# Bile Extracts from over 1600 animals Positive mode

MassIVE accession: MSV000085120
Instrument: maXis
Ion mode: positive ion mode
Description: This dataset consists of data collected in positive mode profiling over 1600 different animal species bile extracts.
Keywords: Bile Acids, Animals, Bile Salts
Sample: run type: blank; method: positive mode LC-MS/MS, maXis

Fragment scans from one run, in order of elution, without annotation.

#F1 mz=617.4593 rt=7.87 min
103.0040 12
208.8924 13
216.9217 30
218.9234 17
226.9516 19
289.9521 11
290.9138 12
318.0416 11
329.9732 15
331.9537 11
393.9677 13
413.9803 14
457.9733 13
475.9971 17
477.9554 12
477.9984 12
478.9822 11
539.9761 31
540.0137 45
600.3081 12
617.4554 100

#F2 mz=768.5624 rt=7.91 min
105.0671 4
109.1036 4
146.9748 5
158.9624 6
163.9805 8
164.0087 14
184.0726 100
185.0737 11
208.9003 4
216.9149 5
226.9507 9
294.9152 4
326.8917 4
332.0443 4
336.9060 4
341.2646 7
341.2942 11
342.3110 4
362.9248 4
384.7632 5
524.7827 4
586.4854 8
603.5248 9
625.5073 6
625.5410 8
627.4963 4
627.5501 7
628.5084 6
765.4547 4
766.5478 5

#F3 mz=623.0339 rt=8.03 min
125.9903 9
191.9564 7
216.9226 5
226.9531 6
245.9315 6
267.9372 7
287.9417 7
289.9315 9
290.9266 6
291.9357 5
329.9590 6
331.9477 15
332.9563 4
349.9608 7
351.9213 5
351.9568 19
353.9527 7
373.9644 9
391.9842 7
393.9697 25
411.9798 6
413.9751 17
414.9948 4
415.9691 18
416.9675 8
455.9658 18
455.9931 23
457.9616 8
475.9970 30
476.9893 5
477.9896 57
478.9874 9
540.0003 86
541.0026 12
558.0159 35
623.0351 100

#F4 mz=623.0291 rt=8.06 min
204.9706 5
226.9583 6
245.9342 5
269.9446 4
287.9278 5
287.9520 7
289.9476 5
290.9267 6
291.9444 4
309.9450 5
311.9418 5
329.9667 6
331.9542 14
333.9473 9
351.9583 8
352.9365 6
373.9594 6
393.9665 21
395.9633 6
411.9751 5
413.9733 20
415.9617 15
433.9849 5
455.9120 5
455.9887 20
456.9909 5
457.9730 12
475.9940 21
476.9901 5
477.9882 42
478.9846 9
540.0030 91
540.9989 10
558.0165 40
559.0196 6
623.0330 100

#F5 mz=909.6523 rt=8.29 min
146.9846 21
158.9538 5
184.0675 7
200.9417 8
201.9610 5
216.9135 8
226.9518 16
264.2700 7
273.0023 5
298.0271 5
427.3991 5
597.4526 5
600.5068 6
723.4673 5
782.5640 9
783.5593 6
854.5469 5
886.4396 5
909.6606 100

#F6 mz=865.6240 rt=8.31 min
135.0037 9
146.9843 14
176.0645 5
184.0790 4
200.9518 7
226.8939 5
226.9550 14
313.2527 4
313.2883 5
318.8690 4
326.8856 5
352.8884 5
394.8896 5
454.8444 7
522.8257 6
621.4257 4
621.4855 21
622.4791 10
623.4929 5
648.4594 6
745.4881 10
746.4736 8
747.4915 6
749.4884 4
804.5034 6
805.5667 12
806.5386 8
807.5338 5
865.6251 100

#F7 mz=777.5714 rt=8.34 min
146.9804 24
158.9628 3
184.0717 100
200.9554 4
226.9498 4
575.5029 4
577.5169 3
597.4866 10
598.4865 3
599.4999 3
721.4788 7
722.4882 3
723.4816 2
777.5721 86

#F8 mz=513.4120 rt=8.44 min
138.0502 3
184.8977 5
256.2543 13
257.2333 3
283.2371 4
283.2646 13
284.2644 5
511.2729 4
511.3979 4
513.4100 100

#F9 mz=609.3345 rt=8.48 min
161.0208 5
200.9537 54
201.9603 7
206.8958 7
216.9306 6
226.9482 10
283.2259 7
283.2597 28
283.3000 5
284.2660 6
285.0203 7
609.3425 100

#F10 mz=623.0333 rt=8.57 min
158.9678 11
168.0046 8
216.9209 11
226.9564 12
247.9322 7
267.9335 6
269.9365 6
287.9484 12
289.9408 11
290.9167 7
292.9373 6
311.9422 7
329.9604 8
331.9447 13
332.9330 6
333.9503 8
351.9263 7
351.9639 11
353.9434 10
393.9751 26
395.9573 7
413.9699 24
415.9719 24
416.9653 8
455.9787 26
457.9763 9
475.9254 6
475.9957 30
477.9888 45
478.9782 9
539.8673 6
540.0082 99
540.9987 17
558.0166 42
558.9943 7
623.0264 100

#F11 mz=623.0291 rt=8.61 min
99.9885 5
158.9600 5
216.9236 10
226.9490 6
245.9333 7
247.9319 6
248.9753 4
269.9466 4
287.9487 8
289.9435 8
290.9337 7
291.9223 6
291.9489 5
309.9538 4
331.9430 13
351.9449 5
353.9453 4
373.9607 5
393.9731 28
395.9730 7
413.9765 15
415.9709 11
416.9640 4
435.9820 4
455.9320 5
455.9814 18
457.9799 8
475.9945 29
477.9850 37
478.9832 5
539.8737 4
540.0059 100
541.0092 10
558.0168 28
559.0098 4
623.0343 87

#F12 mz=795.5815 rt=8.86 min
146.9832 30
164.9905 6
175.1519 4
184.0740 100
185.0713 4
200.9533 11
206.8800 4
208.8808 5
216.8992 5
216.9228 13
217.9297 5
226.9499 9
248.8759 4
278.8467 4
285.9373 4
320.8537 4
326.8849 4
328.8913 4
336.9175 5
361.2669 4
386.8452 4
457.2392 8
575.4886 4
582.8548 4
599.4797 4
614.8322 4
621.4336 4
621.4772 5
625.5250 4
655.4254 4
723.4764 5
745.4781 6
749.4995 7
780.5125 4
782.5626 7
782.5971 5

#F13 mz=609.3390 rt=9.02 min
137.0974 5
158.9647 11
196.8634 6
200.9522 66
208.8905 10
216.9242 13
218.8837 5
218.9176 13
226.9500 20
250.2634 5
283.2596 15
284.2621 5
354.1373 5
607.3123 6
609.3425 100

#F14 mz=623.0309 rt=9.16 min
128.9219 10
158.9566 27
200.9523 24
208.8907 10
216.8915 11
216.9243 69
226.9510 89
269.9401 10
274.9145 10
287.9479 12
289.9346 15
291.8089 9
297.2399 14
331.9502 20
349.9583 15
351.9530 10
391.9901 10
393.9734 35
413.9711 22
414.9666 13
415.8975 11
415.9710 37
416.9533 11
433.3629 9
455.9814 27
475.9814 15
477.9849 38
478.9906 12
539.9063 10
540.0009 100
541.0019 21
558.0134 61
602.0282 11
621.3867 10
621.4720 12
623.0359 68

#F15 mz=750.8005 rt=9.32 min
146.9830 8
148.9403 5
158.9157 5
158.9655 18
200.9531 9
206.8880 9
216.9209 100
218.9241 24
226.9485 76
227.9468 7
243.8886 5
248.8755 6
260.0821 5
263.9789 5
273.0154 5
274.8862 6
276.8876 6
284.8845 7
284.9100 13
302.0178 5
342.8438 9
352.8937 12
362.9263 6
366.7992 5
410.8797 5
411.8674 6
414.8556 5
415.0198 5
420.8885 11
518.2315 5
538.7636 5

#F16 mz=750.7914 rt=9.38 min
135.0074 13
158.9588 16
176.0561 5
184.0552 5
200.9581 9
206.8613 6
206.8941 11
216.9251 100
217.9267 9
218.9171 39
226.9119 10
226.9513 57
274.8602 7
284.9109 9
294.9357 13
304.0077 6
332.8448 6
342.8643 6
343.9236 5
344.8358 5
352.8520 5
352.8893 11
354.0443 5
378.8446 5
410.7885 6
410.8531 6
412.8495 9
420.8767 10
451.2053 5
475.8797 6

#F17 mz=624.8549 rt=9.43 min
158.9657 19
200.9553 5
204.9776 2
216.9227 22
217.9264 2
218.9174 6
226.9532 28
227.9935 3
245.9454 2
267.9449 2
269.9375 2
287.9470 2
289.9437 4
291.9456 2
297.9749 2
308.8755 2
331.9426 3
351.9494 3
352.9035 5
393.9669 7
413.9524 5
415.9693 2
455.9789 3
476.0095 3
477.9197 2
477.9796 4
540.0091 15
541.0143 5
558.0168 7
569.3895 3
621.8490 3
622.0309 100
623.0361 18

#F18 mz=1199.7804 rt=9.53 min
600.8600 1
841.3982 1
1197.5961 1
1197.7230 3
1197.7859 3
1199.7803 100

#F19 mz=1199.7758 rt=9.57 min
158.9560 7
216.9228 9
226.9511 54
241.0717 9
394.8870 9
404.9059 6
505.8800 7
525.3845 6
538.8109 8
588.8169 9
732.7335 6
809.6023 7
1197.5692 10
1197.7700 25
1199.7731 100

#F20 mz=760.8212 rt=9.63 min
137.1334 4
140.9782 3
158.9383 4
158.9644 23
162.0596 4
169.0060 3
184.0179 8
184.0711 100
185.0749 6
200.9339 5
200.9516 7
206.8908 5
208.8006 3
216.8639 5
216.9213 55
218.0588 4
218.9154 16
226.8892 4
226.9497 97
227.9286 4
232.9161 3
234.8906 3
284.8986 3
284.9190 4
294.9322 5
312.0298 3
352.8991 14
353.8945 5
354.0498 5
354.8656 3
355.0728 4
362.9271 6
420.8839 8
457.1823 3
472.1469 3

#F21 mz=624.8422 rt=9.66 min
125.9892 3
148.9366 4
158.9645 40
162.0511 2
175.0098 2
183.9568 2
196.8569 2
200.9475 3
216.9209 35
217.9253 2
218.9240 9
226.9495 44
250.9157 2
290.0053 3
294.9321 5
331.9464 3
351.9608 4
354.9150 3
369.0064 2
393.9700 5
395.9635 2
413.9327 2
414.9949 2
455.9821 4
475.9450 5
475.9971 7
477.9405 2
477.9877 10
478.9870 2
540.0045 13
541.0265 3
558.0075 7
621.8378 3
622.0297 100
622.9401 4
623.0322 23

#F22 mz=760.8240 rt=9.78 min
134.9997 5
158.9636 28
176.0642 3
184.0728 44
185.0729 5
190.9231 3
200.9231 3
200.9521 6
208.8925 3
216.9236 50
218.9197 14
226.9492 100
227.9484 4
228.9515 3
248.8820 3
266.7984 3
274.8831 3
284.8907 4
294.9338 6
296.0149 3
316.8675 4
352.8617 6
352.8976 18
354.9048 3
362.9076 7
404.8321 3
420.8758 8
430.8914 4
430.9205 5
466.2025 3
758.5735 3

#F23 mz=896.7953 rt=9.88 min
158.9589 8
175.0359 7
190.9216 6
216.9193 49
218.9160 12
226.9510 100
227.9573 16
230.1256 7
230.1900 6
231.0580 7
234.1149 8
235.1101 9
236.1638 8
237.1053 6
284.9052 9
294.9378 12
352.0204 6
352.8978 42
354.8850 11
362.8938 6
362.9283 9
420.8524 10
420.8820 21
422.8828 11
424.9109 9
429.8155 6
430.9086 17
490.8796 10
498.9004 7
556.8511 11
559.5327 6
685.4352 25
686.4170 9
687.4515 7
782.4007 7
893.7431 6

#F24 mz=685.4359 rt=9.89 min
685.4359 100

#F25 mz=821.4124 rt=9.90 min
154.1323 2
157.0796 6
158.0941 3
158.9652 5
160.0568 2
190.9223 3
216.9236 22
217.9256 3
218.9215 11
226.9536 21
227.9537 3
270.9741 3
294.9277 4
332.8361 2
342.8620 2
344.8521 5
352.8999 6
354.8910 4
362.9207 2
381.1294 2
410.8403 2
422.8752 3
468.9127 2
471.1295 2
488.8624 2
507.8495 2
676.7861 2
685.4398 100
685.5638 2
686.3229 7
686.4376 49
687.4210 13
687.4526 16
703.4694 3
726.4942 2
754.6744 2

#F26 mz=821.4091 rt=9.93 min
132.9910 6
158.9679 19
184.9595 6
200.9503 14
206.8966 12
208.8958 6
216.9210 65
218.9196 36
226.9500 100
270.9648 11
286.9606 9
294.9298 14
299.1301 5
342.8604 11
352.9012 24
354.9107 6
362.9360 10
410.8409 7
410.8704 7
414.8832 7
420.8515 7
420.8831 13
430.9117 6
444.8961 6
478.8337 6
685.4454 61
686.4468 38
687.3969 6

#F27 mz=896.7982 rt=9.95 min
134.9882 5
158.9607 25
190.9233 7
200.9539 12
216.8924 9
216.9245 52
218.9200 30
226.9499 100
227.9568 10
250.0028 5
270.9792 11
276.8661 5
284.9058 13
286.9003 6
294.9399 16
298.0161 5
302.9936 5
312.0237 6
312.8734 5
352.8433 6
352.8911 40
362.9156 23
363.9036 6
404.9001 6
420.8821 24
422.8786 19
423.9452 5
430.9092 24
432.9143 7
488.8680 19
490.8585 5
491.8565 5
611.4721 6
685.4249 14
738.7974 5
893.7144 5

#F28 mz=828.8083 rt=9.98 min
135.0024 5
158.9644 14
163.0955 3
200.9501 13
204.0756 3
216.9176 41
218.8696 3
218.9182 21
226.8780 4
226.9512 100
227.9441 4
228.9555 6
241.0674 7
270.9605 4
284.9166 6
292.9536 3
294.9175 5
334.8460 3
352.8452 5
352.8951 18
354.8804 4
362.9308 10
420.7946 5
420.8803 17
422.8832 6
430.8943 4
488.8599 5
498.8939 5
556.8356 6
648.5108 3

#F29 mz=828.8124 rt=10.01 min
134.9976 5
158.9614 14
166.0969 4
200.9509 9
216.8813 5
216.9214 68
218.0981 4
218.9214 25
226.9518 100
227.9479 5
241.0703 5
268.9394 4
270.9644 5
284.9117 10
294.9362 19
296.8355 4
323.0315 4
352.9001 29
354.8784 5
362.8829 5
362.9258 10
364.9636 6
420.8898 27
422.8777 4
430.9120 19
488.8628 6
530.8712 4
556.8528 5
693.1479 4

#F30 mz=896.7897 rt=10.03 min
146.9783 5
158.9544 5
200.9421 8
216.9223 43
218.9219 15
226.9184 12
226.9513 100
227.9542 10
241.0572 6
270.9704 9
284.9142 6
294.9308 9
326.8939 5
336.9157 4
338.9672 5
342.0715 4
352.8913 41
354.8407 4
354.8969 6
362.8707 6
362.9247 25
420.8470 5
420.8879 26
422.8713 11
430.9156 11
473.9317 5
488.8672 7
498.8055 4
556.8577 5
560.8523 4
611.4525 5
623.8736 4
624.8553 7
893.7140 10
894.6658 6
894.7410 7

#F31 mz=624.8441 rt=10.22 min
148.9264 4
156.9893 4
158.9370 5
158.9650 44
159.9662 5
162.0520 5
200.9463 5
216.9218 73
218.0747 4
218.8640 4
218.8838 4
218.9191 18
224.9711 4
226.8844 6
226.9505 56
227.9599 5
269.9237 3
286.9868 7
294.9332 4
336.9646 3
352.9382 4
353.9544 5
393.9640 8
415.9787 4
420.8849 4
422.8893 3
430.8778 3
455.9543 4
475.9853 3
539.9265 5
540.0098 16
558.0242 10
559.0070 4
621.8304 5
622.0298 100
623.0297 25

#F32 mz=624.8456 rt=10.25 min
133.9881 3
158.9646 39
176.0679 5
200.9389 4
216.9218 59
217.0309 4
218.9195 11
222.9831 3
226.9511 52
227.9446 5
246.9970 3
270.9660 3
284.9105 3
294.9410 5
296.9985 3
312.3084 3
351.9649 6
352.8979 7
353.9597 3
354.9111 3
393.9677 7
413.9779 4
415.9762 3
435.9836 3
457.9824 3
475.9615 6
475.9940 5
477.9821 10
478.9734 3
540.0013 17
540.9941 5
557.9833 5
621.7740 3
622.0303 100
622.9503 4
623.0323 16

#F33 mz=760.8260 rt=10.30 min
135.0054 4
158.9635 14
161.0161 4
162.0154 5
184.0767 22
200.9439 5
202.0467 3
216.9230 52
218.9200 14
226.9520 100
227.9543 7
243.9900 3
270.9610 5
284.8959 3
286.9762 4
294.9380 10
336.9352 5
352.8495 4
352.8937 27
354.0565 3
354.8806 10
362.8884 4
362.9268 8
382.1095 3
418.9650 3
420.8799 9
422.8891 4
430.9015 4
546.8408 3
691.4734 6

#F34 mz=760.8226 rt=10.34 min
158.9653 30
184.0713 18
200.9540 6
216.8758 2
216.9216 43
218.9201 20
219.9337 4
226.8900 8
226.9499 100
227.9333 2
270.9709 2
286.0273 2
290.9842 2
294.9352 13
298.9690 2
314.9824 2
336.9395 2
347.9909 2
352.8523 4
352.8911 7
354.8927 4
362.9287 7
412.8345 3
420.8700 7
422.8809 4
430.9156 6
498.9102 2

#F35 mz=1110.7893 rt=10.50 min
158.9594 9
200.9442 10
216.9313 10
226.8952 7
226.9539 100
241.0729 5
294.9216 8
294.9470 18
352.8701 8
362.8679 9
362.9199 43
420.8673 9
430.9094 53
431.9164 8
498.7501 7
498.8030 6
498.8463 8
498.8958 23
512.9001 5
566.8334 6
566.8921 38
567.8865 6
569.8553 5
634.8755 9
694.7869 5
702.8753 9
770.8533 7
770.9139 5
838.8411 6

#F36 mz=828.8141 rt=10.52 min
132.9803 7
135.1189 4
158.9596 11
200.9498 6
216.9194 54
217.0755 6
218.9063 8
226.8894 5
226.9483 100
227.9483 4
241.0747 4
270.9642 5
284.8941 5
294.9249 12
301.2097 4
331.1421 4
349.2153 4
352.8940 19
353.0861 4
354.8971 8
362.9178 12
404.9085 4
418.9786 5
420.8794 12
421.9012 5
422.8897 7
423.0047 5
430.9083 8
431.9184 4
433.8970 4
488.8658 9
632.1678 4
749.4725 4

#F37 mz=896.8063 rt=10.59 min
158.9638 14
162.0103 4
216.9200 25
218.9235 16
226.8661 8
226.9510 100
227.9556 10
270.9727 14
284.9647 6
286.9444 4
294.9348 10
295.9997 5
297.9985 6
336.9097 12
338.9891 4
352.8987 20
353.9103 4
354.8944 14
355.1342 5
362.8583 4
362.9177 9
410.8510 4
420.8286 5
420.8805 19
422.8730 14
430.8653 5
430.9091 21
447.8838 5
488.8596 7
498.9064 9
556.8615 6
566.8764 4
624.8463 6
692.8307 5
713.4626 4
893.6572 5

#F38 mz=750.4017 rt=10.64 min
216.9193 3
226.9491 7
693.3484 4
709.2582 8
709.3765 100
710.3846 44
711.3789 52
712.3819 17
713.3766 3

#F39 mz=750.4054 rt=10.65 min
158.9661 4
216.9222 5
226.9502 6
693.3514 5
709.3785 100
710.2208 2
710.3812 45
711.3783 54
712.3828 16
713.3904 3
750.4070 2

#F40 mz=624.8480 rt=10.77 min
132.9486 5
134.9976 8
158.9628 30
167.9897 5
184.9853 5
216.8862 9
216.9207 45
218.9225 19
226.9502 76
247.9259 6
248.9761 5
285.0262 5
294.9186 4
294.9362 6
311.2918 4
349.9911 5
353.9507 5
393.9773 6
395.9694 6
413.9758 11
434.9698 5
455.9813 6
457.9820 5
476.0001 9
477.9834 11
540.0002 21
558.0199 5
621.9052 6
622.0242 100
623.0329 21
